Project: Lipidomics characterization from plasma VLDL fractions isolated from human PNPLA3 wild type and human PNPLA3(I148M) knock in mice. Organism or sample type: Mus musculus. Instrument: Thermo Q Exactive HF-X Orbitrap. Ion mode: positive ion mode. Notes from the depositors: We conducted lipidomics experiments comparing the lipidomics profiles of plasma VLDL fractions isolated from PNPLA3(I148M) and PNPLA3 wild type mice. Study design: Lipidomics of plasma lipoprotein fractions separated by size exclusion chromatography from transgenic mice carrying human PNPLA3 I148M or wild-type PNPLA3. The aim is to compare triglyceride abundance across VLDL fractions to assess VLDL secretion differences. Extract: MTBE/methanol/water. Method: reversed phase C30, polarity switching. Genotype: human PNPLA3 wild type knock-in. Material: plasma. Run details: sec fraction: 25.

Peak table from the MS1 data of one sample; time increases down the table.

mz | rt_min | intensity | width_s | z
859.7614 | 14.43 | 1.9e5 | 55 | -
453.3254 | 14.43 | 1.9e5 | 351 | -
337.2346 | 14.43 | 1.6e5 | 17 | -
667.6638 | 14.43 | 1.5e5 | 14 | -
537.5356 | 14.44 | 4.4e5 | 16 | -
290.2337 | 14.44 | 1.5e5 | 11 | -
267.1570 | 14.44 | 1.5e5 | 53 | -
1147.3275 | 14.46 | 5.7e5 | 7 | 1
1146.3272 | 14.46 | 4.8e5 | 6 | -
332.1491 | 14.46 | 3.8e5 | 107 | -
559.5173 | 14.46 | 3.1e5 | 11 | -
679.6358 | 14.46 | 2.4e5 | 16 | -
213.0982 | 14.46 | 2.3e5 | 45 | -
268.1762 | 14.46 | 2.1e5 | 74 | -
242.0347 | 14.46 | 1.9e5 | 72 | -
453.3979 | 14.46 | 1.7e5 | 11 | -
295.2492 | 14.46 | 1.4e5 | 9 | -
1097.9740 | 14.47 | 3.2e5 | 10 | -
718.5380 | 14.47 | 2.9e5 | 11 | -
211.1805 | 14.47 | 1.7e5 | 12 | -
235.1300 | 14.47 | 1.4e5 | 10 | -
339.2137 | 14.47 | 1.4e5 | 9 | -
744.2067 | 14.49 | 3.6e5 | 6 | 1
1030.9267 | 14.49 | 2.9e5 | 9 | -
538.5393 | 14.49 | 1.8e5 | 9 | -
425.3665 | 14.50 | 1.9e5 | 71 | -
809.6534 | 14.52 | 6.4e5 | 9 | -
981.8603 | 14.52 | 5.1e5 | 12 | 1
1096.9715 | 14.52 | 4.1e5 | 10 | -
1113.9691 | 14.52 | 3.1e5 | 14 | -
245.9634 | 14.52 | 3.1e5 | 10 | 2
1085.9600 | 14.52 | 2.2e5 | 7 | -
246.2144 | 14.52 | 2.2e5 | 9 | -
245.9708 | 14.52 | 2.0e5 | 11 | -
274.2012 | 14.52 | 1.7e5 | 9 | -
1003.8423 | 14.53 | 6.7e5 | 10 | 1
1098.9765 | 14.53 | 3.1e5 | 7 | 1
251.7097 | 14.53 | 1.9e5 | 9 | -
388.2540 | 14.53 | 1.8e5 | 12 | -
226.1298 | 14.53 | 1.6e5 | 97 | -
998.8869 | 14.55 | 3.0e5 | 12 | 1
962.8946 | 14.55 | 2.1e5 | 5 | -
512.3011 | 14.55 | 2.0e5 | 40 | -
319.2841 | 14.55 | 1.9e5 | 9 | -
533.5408 | 14.55 | 1.6e5 | 28 | -
409.2549 | 14.55 | 1.6e5 | 5 | -
292.0140 | 14.55 | 1.5e5 | 5 | -
1023.8369 | 14.56 | 4.2e5 | 12 | -
1053.9276 | 14.56 | 3.5e5 | 12 | 1
1112.9670 | 14.56 | 2.3e5 | 11 | -
251.4587 | 14.56 | 2.3e5 | 11 | -
815.6202 | 14.56 | 2.2e5 | 14 | -
280.0965 | 14.56 | 2.2e5 | 18 | -
339.0514 | 14.56 | 1.6e5 | 24 | -
432.2802 | 14.56 | 1.6e5 | 4 | -
1007.9434 | 14.58 | 5.3e5 | 5 | 1
261.0658 | 14.58 | 3.9e5 | 377 | -
628.4998 | 14.58 | 3.2e5 | 104 | -
848.6181 | 14.58 | 3.0e5 | 16 | 1
1138.0456 | 14.58 | 2.5e5 | 6 | -
730.6632 | 14.58 | 2.4e5 | 17 | -
961.8909 | 14.58 | 1.9e5 | 10 | -
384.3473 | 14.58 | 1.8e5 | 333 | -
251.4663 | 14.58 | 1.8e5 | 12 | -
251.7170 | 14.58 | 1.7e5 | 7 | -
748.5861 | 14.58 | 1.6e5 | 9 | -
268.1399 | 14.58 | 1.5e5 | 6 | -
542.4269 | 14.58 | 1.5e5 | 5 | -
1051.9709 | 14.59 | 6.3e5 | 8 | 1
1047.9751 | 14.59 | 3.3e5 | 5 | 1
1023.9742 | 14.59 | 3.2e5 | 5 | -
211.0926 | 14.59 | 2.5e5 | 22 | -
786.2104 | 14.59 | 2.4e5 | 8 | -
719.6497 | 14.59 | 2.0e5 | 8 | -
219.0861 | 14.59 | 1.6e5 | 6 | -
809.0846 | 14.61 | 6.4e5 | 8 | 1
806.0766 | 14.61 | 4.2e5 | 5 | -
224.8296 | 14.61 | 3.5e5 | 14 | -
787.0107 | 14.61 | 3.3e5 | 11 | -
688.5211 | 14.61 | 2.7e5 | 21 | -
241.0956 | 14.61 | 1.4e5 | 26 | -
227.0703 | 14.62 | 7.9e5 | 352 | -
412.7775 | 14.62 | 4.4e5 | 11 | 2
824.5566 | 14.64 | 3.6e5 | 6 | 1
944.5578 | 14.64 | 3.0e5 | 10 | -
830.6377 | 14.64 | 2.6e5 | 8 | -
791.6907 | 14.64 | 1.5e5 | 15 | -
797.5912 | 14.65 | 6.2e5 | 9 | 2
786.7120 | 14.65 | 4.1e5 | 10 | 1
870.5536 | 14.65 | 3.0e5 | 12 | 1
805.5750 | 14.65 | 2.9e5 | 11 | -
786.4414 | 14.65 | 2.5e5 | 11 | 3
732.5480 | 14.65 | 1.8e5 | 72 | -
876.5703 | 14.67 | 4.0e5 | 11 | 1
790.5360 | 14.67 | 2.4e5 | 6 | -
807.5748 | 14.67 | 2.0e5 | 9 | -
787.4206 | 14.67 | 1.5e5 | 5 | -
282.1175 | 14.67 | 1.5e5 | 5 | -
268.1021 | 14.68 | 1.4e5 | 4 | -
295.2493 | 14.70 | 1.4e5 | 18 | -
709.6135 | 14.71 | 5.1e5 | 215 | -
739.5713 | 14.71 | 5.0e5 | 17 | -
341.1933 | 14.71 | 2.3e5 | 65 | -
751.6332 | 14.71 | 1.6e5 | 9 | -
1096.9717 | 14.71 | 1.5e5 | 5 | 1
717.6144 | 14.71 | 1.4e5 | 109 | -
625.5776 | 14.72 | 2.2e5 | 12 | -
393.3331 | 14.72 | 1.6e5 | 23 | -
381.1496 | 14.72 | 1.5e5 | 22 | -
409.2547 | 14.72 | 1.5e5 | 8 | -
201.1598 | 14.72 | 1.4e5 | 10 | -
560.5248 | 14.74 | 2.2e5 | 15 | -
420.3320 | 14.74 | 1.6e5 | 22 | -
647.5592 | 14.75 | 5.2e5 | 9 | 1
1027.1936 | 14.75 | 2.3e5 | 5 | 1
770.6899 | 14.75 | 2.2e5 | 28 | -
814.7157 | 14.75 | 2.2e5 | 15 | -
513.4198 | 14.75 | 2.2e5 | 96 | -
740.5786 | 14.75 | 1.9e5 | 16 | -
748.5233 | 14.75 | 1.7e5 | 16 | -
343.1539 | 14.75 | 1.6e5 | 197 | -
761.6784 | 14.75 | 1.4e5 | 7 | -
266.1728 | 14.75 | 1.4e5 | 19 | -
281.1722 | 14.75 | 1.4e5 | 102 | -
818.6067 | 14.77 | 5.7e5 | 12 | 1
684.5567 | 14.77 | 3.6e5 | 6 | 1
1026.1947 | 14.77 | 1.9e5 | 7 | -
744.6751 | 14.78 | 1.4e5 | 25 | -
679.6357 | 14.78 | 1.4e5 | 13 | -
771.6395 | 14.84 | 1.7e5 | 9 | -
453.3984 | 14.86 | 1.4e5 | 11 | -
848.6176 | 14.89 | 7.9e5 | 11 | 1
922.2916 | 14.90 | 4.2e5 | 6 | 1
797.6254 | 14.93 | 3.1e5 | 12 | -
824.6158 | 14.95 | 5.0e5 | 16 | 1
748.5863 | 14.95 | 2.6e5 | 11 | 1
245.1721 | 14.96 | 2.0e5 | 140 | -
796.6220 | 14.98 | 5.9e5 | 14 | -
822.6361 | 14.98 | 3.5e5 | 21 | 1
718.5756 | 14.98 | 3.3e5 | 12 | 1
745.6225 | 14.98 | 2.4e5 | 11 | -
283.2129 | 14.98 | 1.6e5 | 72 | -
213.1710 | 14.98 | 1.6e5 | 69 | -
532.5306 | 14.98 | 1.5e5 | 29 | -
862.6328 | 14.99 | 1.8e5 | 5 | -
522.5081 | 14.99 | 1.5e5 | 44 | -
372.2802 | 14.99 | 1.4e5 | 23 | -
309.2034 | 15.00 | 1.7e5 | 82 | -
323.1826 | 15.00 | 1.6e5 | 140 | -
339.2140 | 15.00 | 1.5e5 | 5 | -
1068.9420 | 15.00 | 1.5e5 | 9 | -
688.6402 | 15.02 | 4.9e5 | 367 | -
744.5913 | 15.02 | 3.4e5 | 12 | -
759.1419 | 15.02 | 2.8e5 | 5 | 1
826.2644 | 15.02 | 2.8e5 | 6 | -
776.6073 | 15.02 | 2.6e5 | 11 | -
743.1984 | 15.02 | 2.4e5 | 6 | -
720.6135 | 15.02 | 2.1e5 | 5 | -
221.1760 | 15.02 | 1.7e5 | 52 | -
432.2807 | 15.02 | 1.7e5 | 151 | -
825.2649 | 15.04 | 2.8e5 | 7 | -
277.0693 | 15.04 | 1.9e5 | 64 | -
333.2398 | 15.04 | 1.8e5 | 74 | -
202.1438 | 15.04 | 1.7e5 | 22 | -
274.2014 | 15.04 | 1.5e5 | 92 | -
343.2243 | 15.04 | 1.4e5 | 42 | -
758.1583 | 15.05 | 3.2e5 | 5 | -
827.2627 | 15.05 | 2.9e5 | 5 | -
301.1620 | 15.05 | 1.7e5 | 136 | -
307.2491 | 15.05 | 1.4e5 | 52 | -
549.5362 | 15.07 | 3.3e5 | 152 | 1
203.1499 | 15.07 | 3.0e5 | 12 | -
295.1877 | 15.07 | 2.6e5 | 313 | -
315.1225 | 15.07 | 1.5e5 | 64 | -
256.0869 | 15.07 | 1.4e5 | 40 | -
637.6249 | 15.07 | 1.4e5 | 13 | -
203.1557 | 15.07 | 1.4e5 | 7 | -
323.2189 | 15.09 | 1.9e5 | 19 | -
814.7138 | 15.09 | 1.7e5 | 13 | -
716.5527 | 15.09 | 1.5e5 | 80 | -
798.5417 | 15.09 | 1.5e5 | 4 | -
496.3848 | 15.09 | 1.4e5 | 7 | -
297.2034 | 15.11 | 1.8e5 | 134 | -
797.6568 | 15.12 | 2.4e5 | 7 | -
660.5572 | 15.20 | 3.2e5 | 8 | 1
294.9390 | 15.23 | 1.4e5 | 23 | -
224.1502 | 15.23 | 1.4e5 | 68 | -
794.6070 | 15.24 | 4.2e5 | 13 | 1
257.1360 | 15.24 | 1.5e5 | 71 | -
790.6156 | 15.26 | 2.4e5 | 14 | -
420.3322 | 15.26 | 1.4e5 | 25 | -
770.5702 | 15.32 | 2.2e5 | 5 | -
665.6000 | 15.39 | 1.7e5 | 9 | -
231.1202 | 15.39 | 1.6e5 | 63 | -
772.6210 | 15.41 | 2.3e5 | 21 | -
356.2853 | 15.41 | 1.5e5 | 60 | -
295.2493 | 15.50 | 1.4e5 | 60 | -
571.4617 | 15.51 | 3.0e5 | 288 | -
267.1930 | 15.51 | 1.5e5 | 36 | -
279.1574 | 15.53 | 1.4e5 | 40 | -
